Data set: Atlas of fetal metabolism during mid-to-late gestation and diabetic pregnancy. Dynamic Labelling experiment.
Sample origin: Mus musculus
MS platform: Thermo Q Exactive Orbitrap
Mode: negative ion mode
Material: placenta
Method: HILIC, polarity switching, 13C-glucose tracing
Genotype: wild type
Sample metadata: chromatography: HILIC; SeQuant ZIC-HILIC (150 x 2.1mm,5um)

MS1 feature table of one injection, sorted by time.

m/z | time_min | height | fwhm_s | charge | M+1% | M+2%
405.1001 | 8.93 | 1.1e5 | 26 | 1 | 20 | -
425.1285 | 8.93 | 8.9e4 | 27 | 1 | 23 | -
262.9930 | 8.93 | 7.6e4 | 23 | - | - | -
443.1392 | 8.93 | 4.9e4 | 27 | - | - | -
281.0870 | 8.93 | 4.2e4 | 23 | - | - | -
196.0117 | 8.93 | 3.6e4 | 13 | - | - | -
804.9633 | 8.93 | 2.4e4 | 17 | - | - | -
263.0766 | 8.93 | 2.2e4 | 17 | - | - | -
89.0414 | 8.93 | 1.9e4 | 81 | - | - | -
215.0550 | 8.93 | 1.8e4 | 149 | - | - | -
119.0335 | 8.93 | 1.7e4 | 24 | - | - | -
168.9894 | 8.98 | 1.7e5 | 20 | - | - | -
685.0046 | 8.98 | 1.6e5 | 20 | 1 | 16 | -
402.0794 | 8.98 | 8.1e4 | 20 | - | - | -
728.9688 | 8.98 | 7.7e4 | 17 | - | - | -
647.0071 | 8.98 | 4.6e4 | 14 | - | - | -
826.9455 | 8.98 | 3.4e4 | 17 | - | - | -
141.2625 | 8.98 | 3.1e4 | 14 | - | - | -
750.0278 | 8.98 | 2.6e4 | 13 | - | - | -
240.8888 | 8.98 | 1.7e4 | 67 | - | - | -
772.9318 | 8.98 | 1.6e4 | 13 | - | - | -
125.8987 | 8.98 | 1.6e4 | 87 | - | - | -
630.9917 | 9.04 | 1.3e5 | 21 | 1 | 15 | -
203.1025 | 9.04 | 8.5e4 | 14 | - | - | -
469.0430 | 9.04 | 8.1e4 | 14 | - | - | -
304.0601 | 9.04 | 7.5e4 | 17 | - | - | -
598.0187 | 9.04 | 6.7e4 | 14 | - | - | -
750.9506 | 9.04 | 6.4e4 | 24 | - | - | -
480.9989 | 9.04 | 5.7e4 | 17 | - | - | -
272.0881 | 9.04 | 5.1e4 | 37 | - | - | -
657.9995 | 9.04 | 4.4e4 | 14 | - | - | -
652.9731 | 9.04 | 3.6e4 | 17 | - | - | -
603.0021 | 9.04 | 2.9e4 | 14 | - | - | -
589.0019 | 9.04 | 2.9e4 | 14 | - | - | -
491.0253 | 9.04 | 2.8e4 | 14 | - | - | -
714.9733 | 9.04 | 2.4e4 | 14 | - | - | -
386.0157 | 9.04 | 2.3e4 | 17 | - | - | -
798.1156 | 9.04 | 2.1e4 | 13 | - | - | -
624.9842 | 9.04 | 2.0e4 | 14 | - | - | -
736.9562 | 9.04 | 2.0e4 | 14 | - | - | -
150.0005 | 9.04 | 1.4e4 | 81 | - | - | -
536.0669 | 9.09 | 1.7e5 | 17 | - | - | -
364.0811 | 9.09 | 3.3e4 | 17 | - | - | -
387.1066 | 9.09 | 2.1e4 | 21 | - | - | -
166.9561 | 9.09 | 1.7e4 | 48 | - | - | -
264.1598 | 9.09 | 1.2e4 | 47 | - | - | -
94.9824 | 9.09 | 1.1e4 | 37 | - | - | -
162.9590 | 9.15 | 1.5e5 | 24 | - | - | -
258.9912 | 9.15 | 1.4e5 | 21 | - | - | -
224.9147 | 9.15 | 1.3e5 | 81 | - | - | -
384.0315 | 9.15 | 1.1e5 | 17 | - | - | -
198.9354 | 9.15 | 4.6e4 | 61 | - | - | -
406.0132 | 9.15 | 4.2e4 | 14 | - | - | -
180.5205 | 9.15 | 3.9e4 | 17 | - | - | -
370.8714 | 9.15 | 3.4e4 | 27 | - | - | -
340.8761 | 9.15 | 1.7e4 | 44 | - | - | -
347.9866 | 9.15 | 1.7e4 | 48 | - | - | -
200.9853 | 9.15 | 1.6e4 | 24 | - | - | -
166.0456 | 9.15 | 1.5e4 | 20 | - | - | -
307.9497 | 9.15 | 1.3e4 | 24 | - | - | -
281.0036 | 9.21 | 6.9e4 | 17 | - | - | -
264.9076 | 9.21 | 5.9e4 | 57 | - | - | -
378.9801 | 9.21 | 5.3e4 | 18 | - | - | -
212.9536 | 9.21 | 4.9e4 | 18 | - | - | -
307.9943 | 9.21 | 2.6e4 | 81 | - | - | -
114.9346 | 9.21 | 2.5e4 | 31 | - | - | -
175.0237 | 9.21 | 2.5e4 | 77 | - | - | -
173.9561 | 9.21 | 2.4e4 | 20 | - | - | -
238.9282 | 9.21 | 2.4e4 | 51 | - | - | -
254.9809 | 9.27 | 1.6e5 | 18 | - | - | -
199.0000 | 9.27 | 1.2e5 | 18 | - | - | -
138.9788 | 9.27 | 3.9e4 | 14 | - | - | -
160.9607 | 9.27 | 3.9e4 | 14 | - | - | -
356.9984 | 9.27 | 3.7e4 | 14 | - | - | -
263.0398 | 9.27 | 3.0e4 | 51 | - | - | -
175.0607 | 9.27 | 1.2e4 | 38 | - | - | -
209.0292 | 9.33 | 1.3e5 | 21 | - | - | -
149.0079 | 9.33 | 3.1e4 | 21 | - | - | -
336.9989 | 9.33 | 2.6e4 | 24 | - | - | -
252.9236 | 9.33 | 2.1e4 | 24 | - | - | -
373.0991 | 9.33 | 2.1e4 | 13 | - | - | -
139.9367 | 9.33 | 1.1e4 | 44 | - | - | -
424.9759 | 9.38 | 1.6e5 | 17 | - | - | -
647.9277 | 9.38 | 1.6e5 | 17 | - | - | -
346.0548 | 9.38 | 1.5e5 | 24 | 1 | 11 | -
103.0023 | 9.38 | 1.2e5 | 14 | - | - | -
593.9144 | 9.38 | 1.1e5 | 20 | - | - | -
669.9097 | 9.38 | 1.1e5 | 20 | - | - | -
158.9236 | 9.38 | 1.1e5 | 14 | - | - | -
204.9979 | 9.38 | 1.0e5 | 17 | - | - | -
538.9595 | 9.38 | 8.6e4 | 14 | - | - | -
560.9420 | 9.38 | 7.1e4 | 14 | - | - | -
298.0230 | 9.38 | 6.5e4 | 14 | - | - | -
446.9579 | 9.38 | 6.0e4 | 17 | - | - | -
291.0829 | 9.38 | 5.7e4 | 10 | - | - | -
543.9426 | 9.38 | 5.6e4 | 14 | - | - | -
349.0533 | 9.38 | 5.2e4 | 21 | - | - | -
194.9454 | 9.38 | 5.0e4 | 17 | - | - | -
297.0697 | 9.38 | 5.0e4 | 14 | - | - | -
359.9882 | 9.38 | 4.9e4 | 14 | - | - | -
